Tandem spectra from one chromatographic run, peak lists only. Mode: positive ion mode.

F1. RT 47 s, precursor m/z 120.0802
mz,I(rel)
120.0082,14
120.0588,5
120.0796,100

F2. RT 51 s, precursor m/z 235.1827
mz,I(rel)
85.9337,2
86.0961,15
168.0525,1
207.0580,4
217.1080,10
219.0171,3
219.0884,4
223.9885,4
230.0743,4
235.1801,100

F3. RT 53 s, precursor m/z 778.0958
mz,I(rel)
157.0866,100
206.9311,18
225.8986,12
297.9322,14
338.9463,13
347.9922,8
354.8566,16
357.9413,4
397.0593,8
414.9820,10
581.9694,8
604.7812,9
694.0091,5
694.9908,6
736.0273,6
737.0275,11
778.0935,7

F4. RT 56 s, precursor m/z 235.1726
mz,I(rel)
86.0956,100
105.0749,68
196.9789,56
211.9142,36

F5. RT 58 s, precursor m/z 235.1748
mz,I(rel)
86.0963,100
114.0930,12
176.9760,27
181.0459,37
217.1061,77

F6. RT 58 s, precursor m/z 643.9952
mz,I(rel)
241.0085,87
283.0364,89
376.8702,49
403.8188,78
405.8779,26
418.9476,100

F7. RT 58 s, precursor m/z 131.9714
mz,I(rel)
86.0958,100
87.0443,12

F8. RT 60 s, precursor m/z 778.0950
mz,I(rel)
157.0847,100
158.0889,24
391.9075,13
411.9331,17
419.8574,10
429.9579,13
446.8878,9
469.9728,14
472.8470,9
500.4061,5
561.9415,10
574.8687,10
581.9673,4
644.0114,14
645.9952,6
693.9961,15
694.9861,6
720.3312,6
736.0425,11
778.0881,16

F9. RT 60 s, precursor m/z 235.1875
mz,I(rel)
99.0420,33
101.0617,100
164.9885,41
192.9785,46
210.9628,62

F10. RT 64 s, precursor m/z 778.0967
mz,I(rel)
157.0835,100
158.0852,15
208.9232,11
228.9320,12
233.9841,19
297.9149,11
412.8286,9
433.0070,10
541.9854,21
560.8698,5
563.9656,9
644.0235,10
685.8431,4
693.9834,17
694.7034,3
695.0073,16
697.0079,6
726.0174,10
727.8738,4
736.0639,5

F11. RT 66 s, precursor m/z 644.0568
mz,I(rel)
167.0446,73
248.9948,23
278.9433,59
296.8643,61
346.9205,100
350.9205,86
529.8910,56

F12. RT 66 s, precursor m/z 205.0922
mz,I(rel)
118.0583,11
146.0604,31
160.0995,17
182.9854,24
186.9615,5
188.0714,100
189.0724,25

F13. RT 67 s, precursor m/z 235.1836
mz,I(rel)
86.0964,92
109.0665,59
181.0558,69
187.0040,61
193.1053,56
207.0332,69
207.0582,34
210.0726,100
217.1132,65
221.1204,48

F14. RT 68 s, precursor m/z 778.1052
mz,I(rel)
157.0825,100
158.0823,12
257.0841,16
297.9345,6
313.7474,4
313.9464,15
410.3756,10
417.9702,6
449.9483,8
495.0557,6
526.0312,6
561.9890,15
564.9952,5
639.1094,10
644.0217,8
693.9893,18
695.9584,8
736.0236,2
736.0600,9
737.0524,11
738.0526,5

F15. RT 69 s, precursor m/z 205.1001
mz,I(rel)
146.0584,31
162.9999,11
186.9891,17
187.0959,10
187.1546,13
188.0701,100
188.1292,13
205.1015,45

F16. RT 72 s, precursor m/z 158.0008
mz,I(rel)
125.0036,100
141.0173,51
141.0855,60

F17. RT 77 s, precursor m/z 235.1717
mz,I(rel)
86.0971,100
148.8586,18
188.9677,4

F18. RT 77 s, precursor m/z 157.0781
mz,I(rel)
88.8746,20
106.9906,77
116.9796,100
130.1076,43

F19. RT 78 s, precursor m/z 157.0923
mz,I(rel)
86.0933,74
112.1091,73
113.0604,100
148.0146,53

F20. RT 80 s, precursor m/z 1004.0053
mz,I(rel)
157.0802,23
192.9449,11
255.1213,12
420.1948,9
705.9760,7
800.8533,8
851.8055,4
938.0871,4
944.0014,100
944.9761,15
945.7177,12
949.2870,10

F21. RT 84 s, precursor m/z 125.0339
mz,I(rel)
84.9612,100
102.9667,8
120.9808,26

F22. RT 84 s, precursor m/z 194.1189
mz,I(rel)
131.0839,100
141.0548,50
165.0195,56
168.1144,73
176.9845,52

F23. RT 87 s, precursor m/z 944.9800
mz,I(rel)
296.8901,57
433.9447,80
517.2018,48
596.7155,33
622.0367,13
634.7264,11
652.0525,44
695.8290,37
758.7899,34
761.1087,14
771.0417,19
844.9548,36
850.0236,21
944.9801,100

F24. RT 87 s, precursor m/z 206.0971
mz,I(rel)
118.0666,27
143.9939,14
146.0608,30
159.0908,12
165.9592,7
170.0578,26
187.0034,13
187.9602,16
188.0716,100
189.0781,18
189.7944,5

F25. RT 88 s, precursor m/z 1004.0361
mz,I(rel)
84.0845,10
86.0985,12
294.2084,5
307.0186,8
433.9725,4
464.8051,8
516.6631,10
523.6287,7
534.6191,8
601.8654,8
710.1224,5
768.0317,10
782.6024,6
831.9672,7
836.0430,11
943.9893,100
944.9749,21
945.0110,14
945.1665,2
945.9843,12
963.7770,2
980.6280,3

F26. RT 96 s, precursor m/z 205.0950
mz,I(rel)
118.0624,4
132.0800,4
144.0803,9
159.0916,8
161.0242,4
165.1106,5
170.0652,6
182.9823,3
188.0699,100
189.0704,8
190.0788,5
195.0088,5
205.0953,14

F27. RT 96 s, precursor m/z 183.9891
mz,I(rel)
107.0802,29
156.1442,48
159.9704,100
177.9788,46
182.1432,35

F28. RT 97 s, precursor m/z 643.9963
mz,I(rel)
127.1597,17
238.8017,28
334.9530,50
346.1096,60
375.8736,44
397.1055,100
413.2604,54
510.8715,45
535.8724,47

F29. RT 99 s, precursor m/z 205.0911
mz,I(rel)
84.9587,12
105.9396,11
144.0815,14
146.0563,21
147.0634,8
157.9699,7
160.1003,10
170.0602,6
188.0710,100
189.0717,10
205.0934,16

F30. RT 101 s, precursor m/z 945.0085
mz,I(rel)
279.1497,69
342.9905,45
617.9069,43
712.5743,41
871.8673,42
902.8253,20
945.0104,100

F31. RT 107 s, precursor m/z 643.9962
mz,I(rel)
249.9310,50
326.9938,51
338.8596,30
347.9745,38
393.0975,100
460.9151,32
544.9597,29
585.0061,15

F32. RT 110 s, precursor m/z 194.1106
mz,I(rel)
135.0415,100
168.9696,53

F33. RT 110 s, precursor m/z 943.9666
mz,I(rel)
322.7291,34
481.9204,72
514.0309,71
541.0666,82
720.8600,25
741.9819,39
783.5034,62
808.1357,28
897.9448,100

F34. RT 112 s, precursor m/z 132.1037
mz,I(rel)
86.0967,56
96.6484,5
109.5275,14
132.1030,100

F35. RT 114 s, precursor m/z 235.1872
mz,I(rel)
142.0556,21
158.9737,20
217.1078,100

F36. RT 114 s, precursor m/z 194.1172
mz,I(rel)
107.0488,11
165.0102,10
166.9996,9
171.9776,15
176.9727,19
177.0099,22
177.0270,18
184.9638,17
194.1156,100

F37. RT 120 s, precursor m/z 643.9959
mz,I(rel)
125.0330,100
359.2338,50
376.7415,43
421.1172,53
440.7567,46
475.9840,85
495.9849,66
514.7924,34
533.1460,72

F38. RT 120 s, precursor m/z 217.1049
mz,I(rel)
131.0253,30
165.0899,18
174.9909,34
181.0831,5
183.0939,19
191.0256,5
200.9282,19
217.1054,100

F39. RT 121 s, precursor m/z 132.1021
mz,I(rel)
86.0967,36
102.9510,20
104.0109,19
113.9617,8
132.0996,100

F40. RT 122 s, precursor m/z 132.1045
mz,I(rel)
86.0941,52
132.1029,100

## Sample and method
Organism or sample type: Homo sapiens
MS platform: maXis
Preparation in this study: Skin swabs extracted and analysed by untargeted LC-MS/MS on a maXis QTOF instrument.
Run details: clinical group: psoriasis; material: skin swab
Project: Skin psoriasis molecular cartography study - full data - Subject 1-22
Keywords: Skin, Psoriasis
